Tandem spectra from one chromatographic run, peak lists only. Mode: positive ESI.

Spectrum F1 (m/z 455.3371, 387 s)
455.3409 59
453.8015 5
437.2816 5
436.2855 15
414.9803 8
414.2283 6
407.1912 7
393.2402 8
375.2237 8
337.0912 13
333.1208 6
319.9810 6
318.1791 7
314.2747 24
313.2771 100
313.2372 5
282.2770 17
273.9106 7
261.2176 7
218.0344 5
180.9519 9
171.1055 13
150.1370 7
142.9632 10
140.0607 9
136.0743 7
115.0332 9
85.0247 7

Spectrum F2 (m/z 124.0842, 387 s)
124.0876 100
115.9648 2
112.0389 2
108.0561 3
101.9496 2
83.0594 4

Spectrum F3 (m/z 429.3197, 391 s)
429.3216 100
427.3629 5
427.2972 7
426.3609 15
365.3534 5
363.2011 7
360.1681 5
355.1996 7
334.2086 4
303.9237 6
283.1393 4
267.2514 7
250.9037 5
242.0347 8
209.0463 6
207.1833 5
203.0535 5
184.0729 5
171.1036 5
156.9472 7
151.1114 6
150.0560 7
145.1060 5
121.0843 5
120.0791 7
90.9731 5

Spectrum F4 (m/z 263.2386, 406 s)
263.2408 100
247.1395 4
246.2326 10
245.2250 44
181.1654 6
175.1469 13
166.1703 4
165.1592 7
163.1512 4
161.1340 4
147.1177 5
144.9879 3
141.1276 6
135.1185 11
131.0540 3
130.0916 4
124.1214 3
123.1171 11
121.1043 8
119.0876 5
113.0933 5
109.1008 10
97.0991 6
95.0849 16
91.0528 3
85.0654 4
83.0867 10
81.0689 13

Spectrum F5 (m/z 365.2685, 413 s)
365.2669 100
363.3268 4
361.2508 7
349.2332 4
348.2609 5
345.2419 6
341.1850 5
337.1604 4
326.1678 5
324.3221 4
320.1646 4
317.1797 5
317.1466 4
309.1165 4
305.2537 4
301.2371 6
286.1814 4
240.1075 8
229.0557 6
214.0610 6
212.2157 7
210.0648 5
209.1525 8
197.0599 4
191.1164 9
159.9698 4
115.0377 4
83.0603 9

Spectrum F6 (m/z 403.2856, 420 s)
403.2857 100
350.2614 8
314.2570 4
313.2535 23
313.1319 4
295.2442 8
293.1809 3
285.2258 3
271.2494 5
267.2106 3
253.2003 3
245.1494 3
217.1819 3
203.1776 3
187.1477 7
183.1194 4
151.1496 4
149.0975 4
145.1025 5
143.0833 3
133.1037 4
131.0858 6
125.1034 3
125.0572 3
119.0869 5
117.0666 3
107.0888 3
95.0881 3

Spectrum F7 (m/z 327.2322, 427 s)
327.2335 100
325.2899 11
325.1677 4
284.1493 5
283.1557 4
239.1175 7
207.1391 7
188.1197 4
185.2090 5
165.1296 4
117.0704 6

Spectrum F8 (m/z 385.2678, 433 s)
385.2712 10
383.3459 6
383.2808 100
383.2196 7
383.1922 11
364.2369 6
356.2009 6
355.1996 6
324.1674 5
279.1694 7
276.0980 7
247.2532 10
245.0283 6
223.1419 7
211.0766 10
207.1303 11
197.0894 13
195.1018 9
190.1282 8
175.9992 9
174.9754 7
164.9983 6
158.9925 6
149.0131 7
139.0049 6
133.0642 8
111.1190 5
99.0821 7

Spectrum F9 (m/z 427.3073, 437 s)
427.3050 100
425.3030 13
425.2152 10
425.1978 7
424.5174 6
419.2754 6
395.3752 5
381.2896 5
347.2554 6
303.0120 5
237.1122 7
226.9616 6
215.1048 4
191.1776 5
190.0213 6
184.0786 7
166.0519 6
137.0963 6
123.0430 6
85.0272 9

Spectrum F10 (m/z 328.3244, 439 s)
328.3259 100
326.3829 4
326.2186 17
312.2975 5
312.0127 5
311.3107 8
311.1597 8
310.3203 10
309.2769 5
295.1833 5
293.2880 5
285.2631 6
285.1458 6
283.1668 6
251.1317 8
239.2456 5
237.2236 5
231.2160 5
219.2080 7
213.0426 6
207.1324 6
153.1662 5
140.9607 6
140.1143 7
136.9959 5
109.0943 5
107.0835 9
77.0078 13

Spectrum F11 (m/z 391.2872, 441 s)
391.2845 100
389.2999 9
389.2730 5
389.2042 6
389.1714 5
387.1705 5
374.2417 5
363.2250 5
352.3269 4
345.1092 5
325.2202 4
321.0852 9
283.1400 6
240.0467 4
211.0898 5
201.0066 5
197.0780 5
184.0735 4
182.0408 7
180.0732 5
111.0426 4
95.0852 4

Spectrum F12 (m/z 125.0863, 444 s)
125.0864 100
123.1047 4

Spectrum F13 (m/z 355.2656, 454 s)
355.2651 100
353.2988 8
353.2601 6
353.1869 6
350.3239 19
331.3099 12
331.2881 10
323.1585 6
319.1124 6
314.2913 17
313.2954 8
313.1738 6
295.1517 6
280.1223 7
253.1092 8
223.0991 6
214.1326 9
210.0914 7
194.0836 6
191.0723 13
158.9681 6
155.1221 6
132.1041 8
131.0931 5
121.0665 9
95.0165 10
83.0866 5

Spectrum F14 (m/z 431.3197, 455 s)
431.3192 100
429.2894 3
429.2492 1
429.2129 2
428.4214 1
428.3441 1
425.8537 1
368.1180 1
345.1238 1
332.1573 1
315.1432 1
302.9664 1
283.1206 1
257.1906 1
215.1498 1
191.1147 1
189.9942 1
186.0121 1
167.0878 2
166.0871 15
166.0600 1
164.9330 1
156.8933 1
135.1208 1
131.0518 2
120.0810 8
98.9832 2
96.0911 1

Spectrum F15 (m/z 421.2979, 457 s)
421.2967 100
419.3631 20
419.3194 12
419.2480 13
419.1891 7
395.9480 5
381.1736 5
377.1034 4
373.2767 4
354.2800 4
353.1574 5
336.2200 5
302.0966 5
293.1357 7
286.9229 5
236.9064 6
226.9512 6
207.1326 4
195.1210 5
185.0453 8
155.0149 6
149.0302 7
145.0825 8
140.0723 8
123.1119 4
110.0745 5
97.0654 7
90.9766 4

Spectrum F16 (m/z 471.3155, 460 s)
471.3188 100
469.3512 7
469.1726 7
468.4330 5
430.7776 4
427.3192 6
413.2493 4
413.1320 5
397.1879 7
339.1790 7
337.1314 5
311.1129 5
310.2926 6
307.1677 8
299.1188 6
295.1594 5
285.0783 8
267.2025 7
263.0966 5
251.0581 9
208.1073 4
198.0659 6
195.0627 4
191.0684 4
191.0190 12
190.0251 13
140.0697 9
121.0473 5

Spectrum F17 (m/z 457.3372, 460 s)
457.3330 100
455.3442 7
455.2803 6
455.2279 9
441.0751 9
440.2292 4
437.2772 4
436.2044 9
428.0848 5
402.1707 6
397.2269 8
345.3596 7
325.1742 7
313.2375 4
269.1389 5
267.1239 5
251.0905 4
232.9714 6
209.0882 6
193.0916 7
189.0924 5
165.0513 5
146.0015 4
120.0803 5
115.0394 4
112.0938 7
111.0402 4
109.0697 4

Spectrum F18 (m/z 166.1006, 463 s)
166.0992 83
151.0091 7
149.1204 7
125.0749 9
124.9200 4
124.0876 100
84.0472 6

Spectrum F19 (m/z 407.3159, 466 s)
407.3202 100
405.4227 6
405.2251 5
373.1477 6
369.1930 7
368.9950 7
364.9559 7
360.3204 5
309.1320 6
296.3072 7
279.1541 6
266.2439 9
255.0965 9
190.0161 8
155.0188 10
147.1003 6
140.0768 12
123.0748 8
96.9248 9
80.9492 12

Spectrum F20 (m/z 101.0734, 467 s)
101.0720 100
98.0120 8
83.0863 11

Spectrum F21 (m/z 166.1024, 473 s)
166.0988 100
150.0697 5
148.0937 6
126.0890 4
125.0854 11
124.0880 92
83.0610 8

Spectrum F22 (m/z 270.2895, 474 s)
252.0250 56
249.1083 66
230.1383 100
195.1458 56
169.1232 50
148.0885 87
85.1020 72
83.0873 66

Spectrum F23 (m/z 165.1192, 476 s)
151.0098 6
149.1080 6
149.0737 4
148.0786 10
147.0934 5
145.0802 5
125.0721 9
125.0427 6
124.0886 100
123.0832 4
123.0579 5
120.0846 6
107.0622 5
85.0413 6
80.9489 5

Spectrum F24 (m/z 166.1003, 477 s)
166.0995 100
150.1908 3
148.0883 3
125.0959 4
125.0708 2
124.0881 67
120.0734 3

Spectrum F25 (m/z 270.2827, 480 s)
270.2830 100
255.1099 3
255.0700 2
247.0793 3
244.1294 4
230.1394 12
217.1951 2
211.0497 3
193.0814 2
141.0898 3
85.1042 4
80.9499 2

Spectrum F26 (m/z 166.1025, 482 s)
166.1010 97
151.0130 4
149.0788 2
148.0929 3
143.0500 2
125.0857 5
125.0594 2
124.0884 100
108.0678 3
107.0654 4
83.0604 8
81.0417 3
81.0278 2

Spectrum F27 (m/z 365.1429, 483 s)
365.1400 100
363.1845 10
337.1898 8
329.2124 8
324.1282 5
321.1597 9
307.1212 6
290.2177 6
276.1752 7
249.1212 5
242.8239 8
242.0877 6
232.1453 6
219.0596 5
198.0267 7
181.0866 6
170.0406 12
169.0337 5
99.1199 6
82.9431 7

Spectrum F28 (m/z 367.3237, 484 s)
367.3254 100
365.3073 3
365.1411 17
359.2560 3
307.2654 3
307.1991 3
305.1392 2
280.2187 2
257.2442 2
215.0938 3
197.0794 3
184.8854 2
173.9974 2
169.1565 3
169.0106 3
168.0423 2
167.0700 2
124.9382 3
110.0586 3
87.0466 2

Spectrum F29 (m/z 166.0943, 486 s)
149.0649 3
148.0894 9
125.0749 12
124.0883 100
108.0547 3
107.0602 5

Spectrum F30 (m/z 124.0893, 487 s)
124.0886 100
110.0692 1
92.0369 1
83.0594 1

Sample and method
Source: Homo sapiens
MS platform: impact
This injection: material: feces; extract: ethanol-water (9:1); clinical group: healthy; time: day 18; method: C18 reverse phase, ESI positive, Maxis Impact HD
Dataset: Malawi Legume Study
